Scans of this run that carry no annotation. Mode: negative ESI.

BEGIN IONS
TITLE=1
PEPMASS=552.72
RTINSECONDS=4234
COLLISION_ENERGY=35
537.69 5
535.43 5
534.08 7
516.19 30
514.24 6
508.55 9
506.40 5
502.46 3
494.82 3
489.29 3
478.42 3
476.17 4
457.19 16
456.14 100
454.41 8
394.18 4
389.48 3
372.15 4
338.18 3
308.79 3
260.07 2
222.81 5
221.89 65
219.80 2
203.74 15
END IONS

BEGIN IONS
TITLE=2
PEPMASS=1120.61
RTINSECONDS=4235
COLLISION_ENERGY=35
1105.86 88
1102.51 92
1082.85 75
1056.80 79
1055.22 80
926.32 100
END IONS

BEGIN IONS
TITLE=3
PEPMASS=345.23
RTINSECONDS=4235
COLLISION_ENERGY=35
328.82 2
327.28 100
311.53 11
309.25 13
301.03 15
299.76 2
299.01 3
287.43 5
283.33 12
281.07 48
277.11 3
273.33 2
267.42 4
265.30 4
247.44 2
212.81 3
211.43 2
209.07 2
END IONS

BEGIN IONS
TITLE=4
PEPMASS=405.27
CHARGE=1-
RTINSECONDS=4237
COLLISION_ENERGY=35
390.04 2
389.32 100
372.01 5
371.01 3
361.24 44
343.44 36
339.15 4
329.31 11
311.98 3
311.00 43
293.00 8
285.37 2
END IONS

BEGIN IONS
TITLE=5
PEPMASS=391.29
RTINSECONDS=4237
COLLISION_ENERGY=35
385.22 2
373.27 23
355.27 6
350.32 2
345.19 100
327.45 26
325.27 3
301.84 2
291.23 3
263.61 2
END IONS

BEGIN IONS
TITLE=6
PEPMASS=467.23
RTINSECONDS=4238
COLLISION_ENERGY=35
457.64 25
451.81 4
450.62 23
449.35 100
437.31 7
432.14 6
425.49 6
423.61 22
422.92 8
421.31 57
420.30 14
411.42 5
409.06 3
407.20 6
405.44 5
403.73 3
403.10 17
399.34 13
398.67 7
396.27 2
382.02 9
377.45 3
367.40 5
349.11 5
342.19 8
297.66 2
212.76 4
END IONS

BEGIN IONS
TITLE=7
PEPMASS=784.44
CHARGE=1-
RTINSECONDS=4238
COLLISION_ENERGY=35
784.32 4
767.88 20
749.47 58
747.39 4
741.42 7
738.38 10
731.45 6
721.17 4
716.99 3
708.56 12
703.49 5
649.15 6
597.06 3
513.07 2
494.04 13
455.38 20
454.24 100
439.22 2
END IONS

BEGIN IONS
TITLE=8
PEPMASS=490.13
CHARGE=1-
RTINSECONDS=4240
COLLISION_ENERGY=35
474.08 3
473.15 3
456.30 100
455.38 50
454.30 51
447.46 2
446.60 4
445.50 24
376.18 2
END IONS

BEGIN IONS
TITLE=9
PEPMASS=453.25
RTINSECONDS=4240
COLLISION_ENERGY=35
435.32 4
434.56 5
417.25 2
407.43 100
215.88 3
200.92 7
END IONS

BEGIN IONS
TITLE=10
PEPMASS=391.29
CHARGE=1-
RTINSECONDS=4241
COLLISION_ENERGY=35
374.19 3
373.28 17
372.64 5
371.51 5
355.41 7
350.37 3
348.08 2
347.18 3
345.34 100
337.13 4
327.44 24
END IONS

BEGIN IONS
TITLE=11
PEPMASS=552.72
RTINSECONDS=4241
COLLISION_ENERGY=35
552.83 5
537.45 3
535.44 10
516.65 9
515.79 13
514.27 7
506.42 5
494.66 6
493.43 3
484.27 6
467.44 5
463.23 3
457.31 16
456.24 100
437.41 4
424.22 6
356.34 5
275.17 2
221.91 76
221.30 3
219.57 5
203.78 11
END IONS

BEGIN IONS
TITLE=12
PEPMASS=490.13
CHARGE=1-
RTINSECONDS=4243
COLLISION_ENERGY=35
472.14 4
454.30 100
452.28 3
443.64 4
END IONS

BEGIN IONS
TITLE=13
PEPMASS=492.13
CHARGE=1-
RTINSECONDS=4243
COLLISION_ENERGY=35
474.34 2
456.26 100
455.33 42
454.29 46
446.28 2
445.30 18
407.86 2
END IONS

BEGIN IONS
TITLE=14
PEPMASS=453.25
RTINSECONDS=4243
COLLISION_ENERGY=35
435.61 2
434.95 4
417.45 2
412.12 3
407.33 100
337.12 2
END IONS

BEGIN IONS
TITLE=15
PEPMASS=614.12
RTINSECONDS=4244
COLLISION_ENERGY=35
614.51 26
605.52 9
599.48 9
597.37 45
596.21 100
595.49 32
590.68 18
589.95 23
587.17 8
578.44 24
575.94 6
570.34 23
568.85 32
567.76 58
556.19 32
555.28 13
547.22 61
540.67 7
534.54 22
533.63 10
530.01 6
516.54 9
515.53 14
512.47 26
460.36 47
449.68 31
283.98 37
215.12 14
END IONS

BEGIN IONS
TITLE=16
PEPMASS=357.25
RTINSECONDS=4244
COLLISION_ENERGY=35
341.30 15
339.29 100
323.33 11
321.23 4
315.28 3
313.26 7
311.04 20
299.28 5
285.35 6
271.22 5
257.43 2
255.40 3
215.13 2
201.09 4
185.11 3
END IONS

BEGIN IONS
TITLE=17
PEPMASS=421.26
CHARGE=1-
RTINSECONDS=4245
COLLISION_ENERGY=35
418.28 4
404.15 14
403.17 28
385.19 4
384.25 7
377.02 12
375.22 53
367.42 2
357.29 100
355.11 4
353.34 4
348.67 6
343.34 13
341.21 12
339.42 45
325.36 46
318.17 3
285.43 4
235.41 5
173.14 2
END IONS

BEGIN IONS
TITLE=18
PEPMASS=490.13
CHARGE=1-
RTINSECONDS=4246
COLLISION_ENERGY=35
454.30 100
453.19 3
452.35 4
444.29 2
443.35 3
END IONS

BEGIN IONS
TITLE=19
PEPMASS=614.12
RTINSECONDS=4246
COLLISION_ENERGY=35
613.93 20
597.46 10
596.70 74
591.00 89
588.80 12
588.18 11
578.38 11
571.38 11
567.75 100
559.96 28
552.37 68
550.23 20
546.25 8
545.34 11
529.38 9
526.52 10
518.45 20
512.31 22
473.57 11
468.14 26
415.53 7
358.46 8
293.15 30
282.99 4
219.87 9
END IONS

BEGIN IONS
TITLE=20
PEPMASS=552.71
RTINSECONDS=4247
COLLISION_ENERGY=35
552.93 2
548.93 3
535.81 2
535.04 5
534.34 10
517.47 8
516.60 4
516.00 29
514.36 18
507.22 3
506.13 6
489.81 2
476.40 3
462.08 4
457.19 8
456.27 100
454.24 3
397.50 3
376.20 2
313.10 2
221.91 83
219.58 3
204.87 3
203.88 13
201.89 3
END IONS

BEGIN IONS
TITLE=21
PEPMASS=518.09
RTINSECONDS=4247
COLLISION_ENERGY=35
515.75 2
500.45 6
490.39 5
489.23 3
482.20 100
475.17 3
472.26 4
471.58 8
455.44 2
446.48 5
443.70 6
433.38 3
424.57 3
201.62 2
END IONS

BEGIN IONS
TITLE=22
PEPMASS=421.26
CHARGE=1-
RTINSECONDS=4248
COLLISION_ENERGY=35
403.18 34
386.26 3
377.77 9
375.64 7
374.98 43
368.88 2
364.39 3
357.25 100
350.37 4
343.16 4
341.40 10
339.25 25
329.19 3
325.38 33
321.27 5
299.18 2
289.30 3
283.40 3
END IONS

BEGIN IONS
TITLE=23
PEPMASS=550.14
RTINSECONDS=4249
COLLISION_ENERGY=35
541.00 4
532.32 11
521.96 2
519.36 2
514.21 34
512.15 7
504.17 4
478.30 2
460.42 4
454.30 100
446.25 2
281.29 2
219.82 88
201.79 13
END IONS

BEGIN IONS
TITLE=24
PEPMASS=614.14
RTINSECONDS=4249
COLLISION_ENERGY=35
614.23 13
611.03 5
607.02 14
596.35 24
595.67 81
594.57 13
578.30 18
570.06 6
568.47 10
567.73 87
560.42 6
546.25 100
540.32 17
518.35 13
516.21 6
507.34 16
477.97 10
462.01 10
396.37 17
282.95 17
END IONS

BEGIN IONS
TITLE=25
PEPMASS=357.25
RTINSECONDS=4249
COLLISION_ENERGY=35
341.21 10
340.41 4
339.29 100
329.20 2
323.36 6
315.16 3
313.26 4
311.86 3
311.12 20
297.32 5
289.20 2
285.05 5
273.29 3
271.50 2
257.15 7
255.32 2
243.33 5
241.20 4
229.26 2
END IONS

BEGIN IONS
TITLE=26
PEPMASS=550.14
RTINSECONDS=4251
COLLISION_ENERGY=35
532.38 7
531.75 6
514.29 37
512.49 3
504.16 4
503.35 4
454.31 100
412.01 2
334.98 2
303.91 2
219.86 59
201.97 24
END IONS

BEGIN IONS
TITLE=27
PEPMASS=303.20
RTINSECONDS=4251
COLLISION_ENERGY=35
285.34 100
END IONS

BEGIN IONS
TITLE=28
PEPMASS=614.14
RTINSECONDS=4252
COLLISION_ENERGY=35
605.92 18
598.80 27
598.08 35
596.34 15
595.63 100
592.17 18
584.75 40
583.22 31
571.15 26
570.36 10
569.69 20
568.69 55
567.08 31
553.98 22
545.79 17
542.07 60
529.76 19
517.21 8
508.22 45
482.31 26
367.31 37
283.06 13
279.05 17
END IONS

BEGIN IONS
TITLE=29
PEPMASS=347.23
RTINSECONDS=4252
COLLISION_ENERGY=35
329.28 100
312.09 3
311.10 8
305.07 2
304.12 3
303.18 4
301.00 4
285.42 17
269.35 11
235.22 2
145.01 4
END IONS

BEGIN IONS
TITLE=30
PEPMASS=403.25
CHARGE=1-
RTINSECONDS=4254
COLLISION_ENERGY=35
397.30 4
387.48 6
385.12 23
382.88 3
371.09 4
369.57 3
367.27 2
358.98 2
357.20 100
356.45 3
345.53 5
341.16 8
339.31 75
315.40 3
307.20 3
303.49 6
271.23 2
211.56 3
134.95 3
END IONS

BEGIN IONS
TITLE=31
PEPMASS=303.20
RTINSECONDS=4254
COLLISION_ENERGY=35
287.35 3
285.21 100
END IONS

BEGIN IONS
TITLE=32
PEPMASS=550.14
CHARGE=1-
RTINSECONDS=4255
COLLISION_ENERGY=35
542.69 5
533.99 9
516.33 17
514.23 15
506.21 3
505.54 3
456.31 100
454.26 6
386.26 2
383.32 2
313.13 4
221.76 40
219.97 3
203.89 10
168.82 3
END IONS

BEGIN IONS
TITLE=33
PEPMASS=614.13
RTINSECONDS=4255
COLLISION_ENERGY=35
609.10 21
597.23 19
596.51 100
595.50 88
594.45 8
587.00 88
584.72 18
578.34 56
572.59 8
570.54 38
569.57 12
567.81 38
562.90 34
546.21 11
539.37 20
524.76 7
516.32 7
457.37 20
END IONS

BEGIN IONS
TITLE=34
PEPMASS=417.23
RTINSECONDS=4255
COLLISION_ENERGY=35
409.15 3
400.92 3
400.28 5
399.33 26
390.21 7
389.50 10
382.20 4
381.14 23
379.20 3
374.96 3
374.17 7
373.50 4
372.77 8
371.20 68
370.55 10
359.29 3
353.30 100
348.94 4
335.35 2
329.23 3
321.35 2
299.13 6
275.06 3
263.19 3
249.38 4
244.40 3
228.17 8
131.16 4
END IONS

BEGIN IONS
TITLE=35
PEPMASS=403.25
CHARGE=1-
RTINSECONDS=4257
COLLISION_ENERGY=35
397.23 4
389.35 4
387.28 2
385.32 27
384.53 4
383.04 6
376.41 2
374.95 3
369.66 5
365.23 5
359.14 4
357.25 100
341.52 4
339.23 96
336.30 4
334.99 6
321.42 4
311.33 5
307.29 2
305.37 2
304.14 3
289.05 6
261.40 4
241.21 2
214.87 2
200.97 3
174.97 4
158.94 3
END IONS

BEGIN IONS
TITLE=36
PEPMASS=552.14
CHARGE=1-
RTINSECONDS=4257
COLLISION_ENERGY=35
545.95 2
523.99 3
516.16 36
514.33 10
509.31 4
508.61 3
484.37 4
480.17 7
479.21 2
456.26 100
454.04 19
368.14 4
349.97 3
221.90 94
219.84 7
203.83 21
END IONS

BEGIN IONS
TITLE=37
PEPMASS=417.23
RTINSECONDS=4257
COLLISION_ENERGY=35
417.06 6
409.17 3
401.41 2
399.34 39
389.97 4
389.24 3
379.21 9
373.60 4
372.94 6
371.25 80
364.82 3
357.67 3
355.50 3
353.30 100
348.90 4
337.23 6
335.33 14
327.43 3
326.32 2
289.37 3
268.91 4
END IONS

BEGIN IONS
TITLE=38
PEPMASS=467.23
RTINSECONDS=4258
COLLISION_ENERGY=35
467.05 4
457.58 5
453.12 8
451.39 9
450.40 24
449.28 100
440.43 3
439.53 4
431.50 13
429.20 3
427.34 3
421.27 9
420.23 18
415.20 5
409.04 4
404.38 12
403.31 3
398.86 5
355.16 8
348.66 2
335.23 3
321.24 2
309.09 2
211.17 4
172.55 2
163.21 4
END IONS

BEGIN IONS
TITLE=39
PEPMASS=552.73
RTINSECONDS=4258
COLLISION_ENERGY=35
535.44 3
534.42 4
516.90 2
516.29 23
515.43 6
514.33 16
509.82 4
509.17 3
508.29 7
507.29 4
506.19 12
494.84 3
473.01 4
457.38 30
456.31 100
455.22 4
454.39 17
428.40 3
329.03 4
221.87 68
220.77 3
219.87 7
203.97 17
168.87 6
END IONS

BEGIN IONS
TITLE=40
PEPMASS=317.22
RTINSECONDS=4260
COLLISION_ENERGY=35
301.23 2
299.38 100
270.84 4
END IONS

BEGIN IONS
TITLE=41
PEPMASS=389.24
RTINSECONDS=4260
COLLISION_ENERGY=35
373.23 12
372.22 20
371.31 100
353.50 12
345.39 9
343.74 3
343.06 22
327.33 6
325.25 8
321.03 5
316.21 3
315.12 3
303.30 5
301.46 3
293.22 8
289.24 15
287.23 4
275.31 7
259.10 3
247.21 7
245.12 4
232.96 6
231.23 3
219.44 3
216.28 3
213.10 3
204.98 4
191.05 3
END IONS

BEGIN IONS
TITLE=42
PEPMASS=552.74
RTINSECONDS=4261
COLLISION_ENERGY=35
537.64 2
534.45 10
533.53 2
517.26 4
516.21 23
514.94 13
514.05 12
511.49 2
508.97 5
508.35 9
507.03 3
506.17 9
500.50 5
498.45 2
477.96 2
477.10 3
463.41 2
457.26 18
456.16 100
454.26 5
417.32 2
389.77 3
222.87 3
221.90 99
219.88 5
203.91 20
177.87 4
166.90 3
END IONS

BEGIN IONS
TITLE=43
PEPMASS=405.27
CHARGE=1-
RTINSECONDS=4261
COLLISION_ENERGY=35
396.89 3
388.97 9
387.87 4
384.00 4
369.77 6
362.04 3
360.18 100
344.36 6
342.25 16
341.40 3
311.03 46
301.22 6
292.97 22
END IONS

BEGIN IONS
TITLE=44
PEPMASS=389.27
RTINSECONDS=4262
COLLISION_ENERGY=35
383.35 6
375.16 4
373.30 19
372.26 15
371.29 100
369.28 3
353.30 10
346.84 2
343.15 50
331.06 3
321.02 2
311.65 3
305.62 4
303.37 9
293.04 7
289.36 7
288.67 3
287.05 2
281.45 4
275.09 12
273.16 3
261.51 3
255.37 3
251.04 2
219.14 6
201.09 4
144.98 4
142.97 3
END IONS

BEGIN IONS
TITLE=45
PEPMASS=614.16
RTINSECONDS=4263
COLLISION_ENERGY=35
598.72 10
595.91 92
586.53 14
584.88 58
578.26 44
575.15 45
573.72 20
572.89 19
570.89 34
568.97 10
568.06 36
559.86 20
539.94 33
518.18 100
495.41 30
386.12 43
281.98 17
257.22 9
END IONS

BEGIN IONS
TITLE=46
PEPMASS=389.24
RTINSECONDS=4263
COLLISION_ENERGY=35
387.70 3
382.02 3
374.91 5
373.43 5
372.23 38
371.36 100
353.44 10
345.09 4
343.15 25
331.31 7
327.21 8
325.38 8
320.93 18
299.52 4
293.00 3
289.35 7
275.51 4
261.25 15
247.48 4
243.22 3
232.95 9
219.17 3
217.23 4
189.05 3
184.99 4
143.03 5
131.27 3
127.09 2
END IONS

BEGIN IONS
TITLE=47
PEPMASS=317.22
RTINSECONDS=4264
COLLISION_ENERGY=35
301.22 3
299.28 100
END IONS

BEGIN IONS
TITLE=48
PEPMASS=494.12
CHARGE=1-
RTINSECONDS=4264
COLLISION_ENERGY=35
475.93 9
458.24 74
457.36 60
456.36 100
455.31 26
449.83 3
447.55 16
431.60 3
409.69 3
403.21 3
393.44 2
235.32 3
202.85 2
END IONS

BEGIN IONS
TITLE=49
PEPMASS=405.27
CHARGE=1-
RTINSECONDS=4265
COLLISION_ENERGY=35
387.26 13
359.23 100
341.38 19
END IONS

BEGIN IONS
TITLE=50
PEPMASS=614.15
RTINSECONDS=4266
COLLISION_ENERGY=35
614.19 8
596.67 71
595.74 100
591.58 18
586.29 16
583.73 34
577.60 17
576.25 63
557.27 13
522.02 13
518.14 22
512.88 42
499.58 82
472.21 41
344.30 47
325.50 18
284.01 14
END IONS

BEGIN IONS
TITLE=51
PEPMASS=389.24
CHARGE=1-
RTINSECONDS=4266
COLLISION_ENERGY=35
389.31 4
373.37 15
372.09 16
371.27 100
361.29 4
353.40 17
352.27 4
343.22 38
335.50 4
321.33 4
317.18 3
315.22 4
292.66 7
289.22 13
275.16 15
261.33 12
259.01 6
233.12 3
227.28 5
219.24 5
215.19 5
213.38 5
205.08 4
184.96 10
177.08 3
171.29 4
130.83 4
115.24 3
END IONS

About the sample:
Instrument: LTQ-FT (Thermo Fisher Scientific)
Sample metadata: a blank or control run
Title: LC-MS analysis of parsley
